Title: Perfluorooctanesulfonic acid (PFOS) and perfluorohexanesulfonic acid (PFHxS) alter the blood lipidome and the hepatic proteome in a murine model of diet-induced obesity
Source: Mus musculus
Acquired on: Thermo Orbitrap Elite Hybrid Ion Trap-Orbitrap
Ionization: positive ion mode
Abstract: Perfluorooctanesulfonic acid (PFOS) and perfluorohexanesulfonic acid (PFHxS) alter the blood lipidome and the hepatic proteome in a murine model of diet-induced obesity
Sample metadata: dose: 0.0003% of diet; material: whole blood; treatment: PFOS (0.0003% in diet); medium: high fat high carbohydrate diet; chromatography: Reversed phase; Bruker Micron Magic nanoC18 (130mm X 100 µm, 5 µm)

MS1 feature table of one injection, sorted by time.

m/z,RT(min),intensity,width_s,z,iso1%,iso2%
702.214,4.71,5.0e3,22,1,55,-
1260.327,4.71,4.9e3,22,-,-,-
628.195,4.71,3.9e3,22,1,42,37
1115.286,4.71,3.3e3,29,-,-,-
891.231,4.71,3.3e3,33,-,-,-
926.268,4.71,3.2e3,21,1,51,-
633.150,4.71,2.0e3,29,-,-,-
1078.304,4.71,1.6e3,10,-,-,-
595.137,4.71,1.6e3,25,-,-,-
652.145,4.71,1.5e3,60,-,-,-
475.003,4.71,1.4e3,30,-,-,-
907.259,4.71,1.4e3,40,-,-,-
448.098,4.71,1.3e3,26,-,-,-
708.169,4.71,1.0e3,42,-,-,-
418.033,4.71,9.9e2,56,-,-,-
637.093,4.71,9.7e2,51,-,-,-
597.133,4.71,9.7e2,32,-,-,-
1151.324,4.71,8.9e2,27,-,-,-
549.022,4.71,8.5e2,32,-,-,-
1081.261,4.71,8.4e2,34,-,-,-
790.248,4.71,8.4e2,25,-,-,-
761.202,4.71,8.1e2,24,-,-,-
622.136,4.71,7.6e2,34,2,92,-
555.173,4.71,7.5e2,61,-,-,-
523.114,4.71,7.2e2,57,-,-,-
428.574,4.71,7.2e2,24,-,-,-
430.888,4.77,9.0e3,23,1,11,92
434.882,4.77,3.3e3,23,-,-,-
880.225,4.77,3.1e3,21,-,-,-
542.120,4.77,2.7e3,89,-,-,-
507.083,4.77,1.6e3,166,-,-,-
867.246,4.77,1.6e3,21,-,-,-
869.222,4.77,1.4e3,27,-,-,-
565.071,4.77,1.3e3,46,-,-,-
449.096,4.77,1.2e3,35,-,-,-
669.156,4.77,1.1e3,25,-,-,-
624.236,4.77,9.7e2,103,-,-,-
831.209,4.77,8.8e2,37,-,-,-
884.239,4.77,8.3e2,21,-,-,-
1102.281,4.77,7.7e2,14,-,-,-
549.116,4.77,7.6e2,30,-,-,-
635.148,4.77,7.2e2,20,-,-,-
428.891,4.81,4.5e3,23,-,-,-
524.768,4.81,2.8e3,149,-,-,-
653.124,4.81,1.8e3,95,-,-,-
454.867,4.81,1.5e3,20,-,-,-
860.182,4.81,9.8e2,24,-,-,-
450.873,4.81,9.1e2,45,-,-,-
841.173,4.81,8.6e2,37,-,-,-
727.143,4.81,7.9e2,25,-,-,-
861.202,4.81,7.8e2,34,-,-,-
868.265,4.81,7.4e2,25,-,-,-
857.184,4.83,2.8e3,24,1,82,-
452.870,4.83,1.7e3,18,-,-,-
521.119,4.83,1.6e3,29,-,-,-
404.819,4.83,1.5e3,63,-,-,-
1056.274,4.83,9.6e2,24,-,-,-
745.191,4.83,7.5e2,24,-,-,-
881.225,4.86,2.2e3,21,1,75,40
801.162,4.86,1.9e3,16,1,59,67
883.241,4.86,1.2e3,16,-,-,-
559.131,4.86,1.2e3,28,-,-,-
507.101,4.86,1.1e3,76,-,-,-
882.242,4.86,1.0e3,16,-,-,-
596.133,4.86,1.0e3,105,-,-,-
518.751,4.86,1.0e3,38,-,-,-
829.193,4.86,9.5e2,21,-,-,-
554.176,4.86,9.1e2,25,-,-,-
375.077,4.86,7.5e2,57,-,-,-
852.231,4.88,1.0e4,21,1,66,48
447.099,4.88,5.2e3,26,-,-,-
868.244,4.88,1.5e3,21,-,-,-
885.180,4.88,1.4e3,21,1,55,-
686.182,4.88,1.2e3,23,-,-,-
760.201,4.88,1.1e3,21,-,-,-
428.074,4.88,9.8e2,32,-,-,-
832.210,4.88,8.8e2,16,1,63,-
898.235,4.88,8.6e2,14,-,-,-
871.201,4.88,8.5e2,24,1,62,-
977.628,4.88,8.2e2,55,-,-,-
836.199,4.88,8.1e2,14,-,-,-
670.153,4.88,7.9e2,41,1,66,-
866.245,4.90,2.4e3,24,-,-,-
742.685,4.90,1.2e3,114,-,-,-
654.125,4.90,9.4e2,49,-,-,-
655.122,4.90,7.5e2,62,-,-,-
909.238,4.90,7.3e2,25,-,-,-
420.784,4.94,8.0e2,90,-,-,-
776.580,5.03,1.2e3,13,-,-,-
358.071,5.03,1.1e3,52,-,-,-
804.611,5.03,9.6e2,16,-,-,-
356.073,5.05,4.6e3,16,-,-,-
1225.300,5.05,7.8e2,34,1,117,-
1337.344,5.05,7.5e2,34,-,-,-
452.870,5.09,1.8e3,13,-,-,-
433.047,5.14,7.2e2,21,-,-,-
734.569,5.16,1.7e3,7,-,-,-
469.081,5.20,8.3e2,59,-,-,-
684.203,5.23,8.4e3,97,1,57,39
468.101,5.23,6.7e3,111,-,-,-
601.087,5.23,1.5e3,59,-,-,-
441.297,5.23,1.1e3,61,-,-,-
550.218,5.23,9.7e2,24,-,-,-
761.220,5.23,7.5e2,19,-,-,-
541.121,5.25,7.0e3,87,-,-,-
393.083,5.25,6.1e3,117,1,26,-
469.099,5.25,5.0e3,111,-,-,-
581.102,5.25,1.7e3,178,-,-,-
689.158,5.25,1.3e3,12,1,53,-
432.090,5.25,9.1e2,21,-,-,-
529.073,5.29,8.0e2,80,-,-,-
430.888,5.34,6.0e3,11,-,-,-
432.885,5.34,5.7e3,11,1,12,37
393.298,5.34,3.3e3,16,1,26,-
428.891,5.34,3.1e3,19,-,-,-
371.316,5.34,1.8e3,41,-,-,-
414.270,5.34,1.5e3,60,-,-,-
392.288,5.34,1.3e3,27,-,-,-
928.581,5.34,8.6e2,15,-,-,-
1129.316,5.36,1.6e3,12,-,-,-
356.073,5.38,4.8e3,21,-,-,-
395.080,5.38,1.1e3,95,-,-,-
1072.307,5.43,9.7e3,12,1,87,85
799.183,5.43,7.8e3,8,1,72,60
776.232,5.43,5.8e3,14,-,-,-
1112.289,5.43,5.5e3,8,1,97,-
834.220,5.43,4.1e3,14,-,-,-
1187.307,5.43,4.0e3,8,1,79,-
835.221,5.43,3.5e3,14,1,78,38
1079.261,5.43,2.9e3,18,-,-,-
1222.345,5.43,2.9e3,12,-,-,-
999.289,5.43,2.7e3,8,-,-,-
1077.262,5.43,2.6e3,12,-,-,-
1296.364,5.43,2.1e3,12,-,-,-
1115.286,5.43,2.0e3,12,-,-,-
966.250,5.43,1.6e3,11,-,-,-
926.268,5.43,1.6e3,12,-,-,-
1149.325,5.43,1.3e3,12,-,-,-
783.184,5.43,1.2e3,11,-,-,-
707.169,5.43,9.7e2,27,-,-,-
726.163,5.43,9.2e2,12,-,-,-
360.032,5.43,7.0e2,15,-,-,-
653.142,5.48,9.4e2,26,-,-,-
922.563,5.54,1.2e3,45,-,-,-
906.599,5.54,1.0e3,67,-,-,-
674.683,5.54,1.0e3,40,-,-,-
644.673,5.54,9.6e2,39,-,-,-
639.698,5.54,7.8e2,35,-,-,-
573.707,5.58,8.6e2,15,-,-,-
758.650,5.58,8.1e2,71,-,-,-
1124.515,5.58,7.6e2,32,-,-,-
677.690,5.58,7.4e2,36,1,61,-
972.545,5.58,7.0e2,34,-,-,-
1026.547,5.61,9.5e2,26,-,-,-
519.749,5.61,8.0e2,19,-,-,-
788.644,5.61,7.7e2,59,-,-,-
644.718,5.63,3.1e3,151,-,-,-
625.698,5.63,1.5e3,54,-,-,-
884.616,5.63,1.1e3,59,-,-,-
685.673,5.63,7.9e2,38,-,-,-
636.690,5.65,1.4e3,12,-,-,-
802.614,5.65,1.3e3,71,-,-,-
1295.364,5.65,1.1e3,13,-,-,-
950.562,5.65,9.6e2,54,-,-,-
1042.267,5.65,9.5e2,10,-,-,-
1262.326,5.65,9.0e2,13,-,-,-
633.682,5.65,8.6e2,39,-,-,-
1114.287,5.68,1.7e3,14,-,-,-
557.741,5.68,1.2e3,28,-,-,-
628.706,5.68,1.0e3,35,1,51,-
606.725,5.68,8.1e2,16,-,-,-
486.775,5.68,7.8e2,73,-,-,-
994.526,5.68,7.8e2,59,-,-,-
786.649,5.72,2.1e3,67,-,-,-
852.595,5.72,1.4e3,22,-,-,-
647.681,5.72,1.1e3,28,-,-,-
944.545,5.72,1.0e3,44,-,-,-
614.708,5.72,7.4e2,23,-,-,-
661.680,5.72,6.9e2,23,-,-,-
764.667,5.74,2.4e3,107,-,-,-
576.715,5.74,1.6e3,48,1,30,-
780.632,5.74,1.2e3,72,-,-,-
617.716,5.74,8.4e2,36,-,-,-
1149.325,5.74,7.0e2,8,-,-,-
900.582,5.79,8.2e2,49,-,-,-
660.682,5.82,1.7e3,78,-,-,-
966.527,5.82,1.0e3,29,-,-,-
658.672,5.82,9.3e2,43,-,-,-
1010.491,5.82,8.4e2,43,-,-,-
566.712,5.82,8.4e2,13,-,-,-
668.676,5.82,8.2e2,56,-,-,-
706.642,5.82,7.4e2,70,-,-,-
565.724,5.84,1.1e3,38,-,-,-
1004.565,5.84,9.4e2,52,-,-,-
988.509,5.84,9.0e2,50,-,-,-
1064.495,5.84,7.0e2,48,-,-,-
830.613,5.86,1.5e3,81,-,-,-
587.706,5.86,1.4e3,58,-,-,-
690.657,5.86,1.1e3,17,-,-,-
607.722,5.86,7.2e2,31,-,-,-
824.595,5.90,1.9e3,70,-,-,-
1086.476,5.90,8.0e2,42,-,-,-
846.578,5.94,1.6e3,72,-,-,-
505.749,5.94,1.2e3,24,-,-,-
445.775,5.96,1.0e3,66,-,-,-
808.630,5.99,1.8e3,67,-,-,-
516.740,5.99,1.0e3,67,-,-,-
1004.475,5.99,7.2e2,55,-,-,-
682.664,6.01,1.8e3,85,-,-,-
430.888,6.03,7.6e3,8,-,-,-
432.885,6.03,7.4e3,7,-,-,-
434.882,6.03,2.9e3,8,-,-,-
454.867,6.03,1.9e3,8,-,-,-
452.870,6.03,1.9e3,5,-,-,-
579.724,6.03,9.6e2,43,-,-,-
588.704,6.03,7.1e2,55,-,-,-
428.891,6.07,3.8e3,8,-,-,-
394.301,6.07,7.1e2,37,-,-,-
868.559,6.10,1.8e3,78,-,-,-
655.663,6.12,8.8e2,43,-,-,-
928.580,6.17,8.6e2,54,-,-,-
728.625,6.17,8.5e2,61,-,-,-
592.710,6.17,8.0e2,39,-,-,-
726.628,6.19,3.4e3,94,-,-,-
584.697,6.19,3.1e3,130,1,21,-
666.699,6.19,3.0e3,93,-,-,-
546.750,6.19,2.7e3,130,-,-,-
862.544,6.19,1.1e3,75,-,-,-
817.623,6.19,9.9e2,99,-,-,-
959.555,6.19,7.2e2,29,-,-,-
704.646,6.22,3.0e3,85,-,-,-
568.732,6.22,2.8e3,114,-,-,-
688.681,6.22,2.5e3,95,-,-,-
874.576,6.22,2.1e3,78,-,-,-
540.733,6.22,2.0e3,105,-,-,-
766.662,6.22,1.1e3,78,-,-,-
876.573,6.24,8.6e2,42,-,-,-
818.212,6.30,8.9e2,17,-,-,-
548.726,6.33,1.1e3,69,-,-,-
624.237,6.37,7.7e2,32,-,-,-
646.713,6.40,8.7e2,83,-,-,-
668.695,6.42,7.6e2,27,-,-,-
590.714,6.45,4.0e3,121,-,-,-
710.663,6.45,2.1e3,96,-,-,-
732.645,6.45,2.0e3,86,-,-,-
426.801,6.45,1.4e3,123,-,-,-
811.606,6.45,1.2e3,95,-,-,-
805.650,6.45,7.6e2,70,-,-,-
562.715,6.48,2.5e3,109,-,-,-
577.680,6.48,1.0e3,108,-,-,-
452.870,6.52,1.1e3,13,-,-,-
760.670,6.52,7.2e2,19,-,-,-
428.891,6.56,2.1e3,10,-,-,-
434.882,6.56,2.1e3,10,-,-,-
454.867,6.56,1.1e3,18,-,-,-
653.710,6.59,6.9e2,7,-,-,-
720.732,6.62,1.4e3,27,-,-,-
850.691,6.62,7.3e2,32,-,-,-
720.672,6.68,1.1e3,93,-,-,-
419.316,6.68,7.1e2,23,-,-,-
738.722,6.70,7.8e2,7,-,-,-
935.668,6.75,7.5e2,30,-,-,-
584.758,6.78,1.4e3,137,1,35,-
374.102,6.78,9.2e2,48,-,-,-
448.783,6.80,2.5e3,189,-,-,-
675.692,6.80,2.1e3,99,-,-,-
669.735,6.80,1.7e3,131,-,-,-
670.175,6.80,8.5e2,16,-,-,-
442.766,6.86,1.0e3,112,-,-,-
852.250,6.89,1.2e3,11,-,-,-
511.779,6.91,7.5e2,54,-,-,-
533.761,6.98,1.6e3,133,-,-,-
726.689,6.98,8.5e2,133,-,-,-
586.693,6.98,7.5e2,81,-,-,-
760.670,6.98,7.0e2,46,-,-,-
799.693,7.01,8.0e2,200,-,-,-
754.713,7.04,8.4e2,52,-,-,-
669.675,7.07,2.1e3,104,-,-,-
714.716,7.07,9.4e2,85,-,-,-
618.738,7.12,1.5e3,76,-,-,-
811.667,7.14,9.4e2,74,-,-,-
443.141,7.17,8.6e2,78,-,-,-
890.688,7.19,8.2e2,39,-,-,-
721.737,7.22,7.8e2,123,-,-,-
442.826,7.22,7.5e2,13,-,-,-
356.073,7.28,2.8e3,10,-,-,-
454.867,7.32,1.5e3,9,-,-,-
578.741,7.39,1.6e3,137,-,-,-
663.718,7.41,1.2e3,170,-,-,-
850.691,7.45,8.4e2,36,-,-,-
856.708,7.50,8.9e2,58,-,-,-
371.316,7.56,1.4e3,36,-,-,-
430.888,7.59,5.3e3,14,1,14,88
428.891,7.59,2.5e3,13,-,-,-
434.882,7.59,1.7e3,13,-,-,-
452.870,7.59,1.5e3,14,-,-,-
392.288,7.59,8.7e2,19,-,-,-
454.867,7.62,1.2e3,11,-,-,-
450.873,7.62,8.1e2,9,-,-,-
389.112,7.62,7.3e2,20,-,-,-
654.125,7.65,8.1e2,19,-,-,-
414.270,7.69,1.7e3,67,-,-,-
527.744,7.69,1.1e3,119,-,-,-
935.729,7.74,9.2e2,163,-,-,-
624.236,7.89,7.1e2,28,-,-,-
419.316,7.89,7.0e2,50,-,-,-
1065.687,7.89,6.9e2,20,-,-,-
418.033,7.92,7.2e2,72,-,-,-
805.710,7.99,1.0e3,127,-,-,-
941.686,7.99,7.5e2,70,1,55,-
653.143,7.99,7.1e2,43,-,-,-
986.726,7.99,7.1e2,69,-,-,-
578.801,8.05,1.4e3,157,-,-,-
980.709,8.05,7.1e2,53,-,-,-
391.284,8.08,1.4e3,29,-,-,-
550.217,8.11,7.3e2,53,-,-,-
449.121,8.13,8.2e2,12,-,-,-
432.885,8.27,4.0e3,8,-,-,-
1059.731,8.34,8.7e2,140,-,-,-
902.754,8.34,7.6e2,19,-,-,-
522.114,8.45,6.9e2,59,-,-,-
636.760,8.50,8.3e2,112,-,-,-
1014.750,8.53,7.4e2,26,-,-,-
454.867,8.59,1.9e3,18,-,-,-
450.873,8.59,1.3e3,24,-,-,-
430.888,8.61,7.9e3,18,-,-,-
428.891,8.61,4.4e3,18,-,-,-
393.297,8.61,2.9e3,34,1,26,-
452.870,8.61,2.1e3,21,-,-,-
371.316,8.61,1.2e3,63,-,-,-
436.879,8.61,7.4e2,17,-,-,-
358.070,8.61,7.4e2,71,-,-,-
432.885,8.72,6.7e3,18,-,-,-
434.882,8.72,2.7e3,17,-,-,-
929.711,8.72,9.3e2,99,-,-,-
431.892,8.72,7.1e2,17,-,-,-
754.713,8.75,7.6e2,41,-,-,-
392.288,8.79,8.0e2,33,-,-,-
582.103,8.79,7.3e2,35,-,-,-
373.105,8.85,1.9e3,48,-,-,-
799.754,8.85,1.4e3,85,-,-,-
884.731,8.85,8.1e2,48,-,-,-
426.801,8.87,8.6e2,41,-,-,-
902.753,8.87,7.2e2,25,-,-,-
851.756,8.89,1.0e3,64,-,-,-
760.822,8.92,1.2e3,97,-,-,-
663.779,8.94,1.9e3,173,-,-,-
844.794,8.94,1.8e3,127,-,-,-
714.776,8.98,1.4e3,171,-,-,-
356.073,9.02,3.0e3,15,-,-,-
793.737,9.02,1.1e3,185,-,-,-
601.088,9.02,7.5e2,65,-,-,-
987.731,9.04,7.0e2,68,-,-,-
1065.687,9.04,7.0e2,32,-,-,-
430.888,9.09,6.4e3,13,-,-,-
428.891,9.09,3.4e3,12,-,-,-
434.882,9.09,2.3e3,13,-,-,-
1116.745,9.09,7.9e2,47,-,-,-
657.762,9.12,1.4e3,79,-,-,-
527.804,9.12,1.2e3,156,-,-,-
606.764,9.12,9.3e2,49,-,-,-
596.132,9.14,8.2e2,118,-,-,-
572.845,9.17,2.4e3,154,-,-,-
980.770,9.17,1.0e3,139,1,77,-
827.777,9.17,7.7e2,13,-,-,-
658.767,9.19,7.5e2,21,-,-,-
579.806,9.23,1.1e3,93,-,-,-
896.797,9.23,8.4e2,88,-,-,-
844.734,9.23,8.1e2,185,-,-,-
1144.708,9.23,7.5e2,12,-,-,-
1008.733,9.23,7.0e2,124,-,-,-
714.716,9.25,7.3e2,48,-,-,-
434.882,9.28,2.5e3,8,-,-,-
923.755,9.28,1.4e3,90,-,-,-
431.892,9.28,8.1e2,4,-,-,-
374.102,9.30,1.1e3,73,-,-,-
845.739,9.30,7.9e2,126,-,-,-
929.772,9.33,1.4e3,135,-,-,-
748.756,9.33,1.1e3,112,-,-,-
742.739,9.33,8.6e2,74,-,-,-
975.758,9.33,8.5e2,81,-,-,-
800.758,9.33,8.5e2,82,-,-,-
817.213,9.33,7.2e2,26,-,-,-
794.802,9.36,9.6e2,89,-,-,-
391.829,9.36,7.2e2,81,-,-,-
838.777,9.39,1.7e3,93,-,-,-
742.800,9.39,1.6e3,113,-,-,-
1065.747,9.39,1.1e3,35,-,-,-
476.807,9.39,7.9e2,99,-,-,-
878.714,9.39,7.4e2,53,-,-,-
630.803,9.41,1.1e3,73,-,-,-
1059.791,9.41,9.9e2,132,-,-,-
442.827,9.41,9.1e2,85,-,-,-
703.751,9.41,7.1e2,73,-,-,-
793.797,9.43,2.2e3,113,-,-,-
428.891,9.46,3.5e3,10,-,-,-
923.815,9.46,1.6e3,95,-,-,-
845.799,9.46,1.3e3,54,-,-,-
878.774,9.46,1.1e3,32,-,-,-
436.879,9.46,7.5e2,17,-,-,-
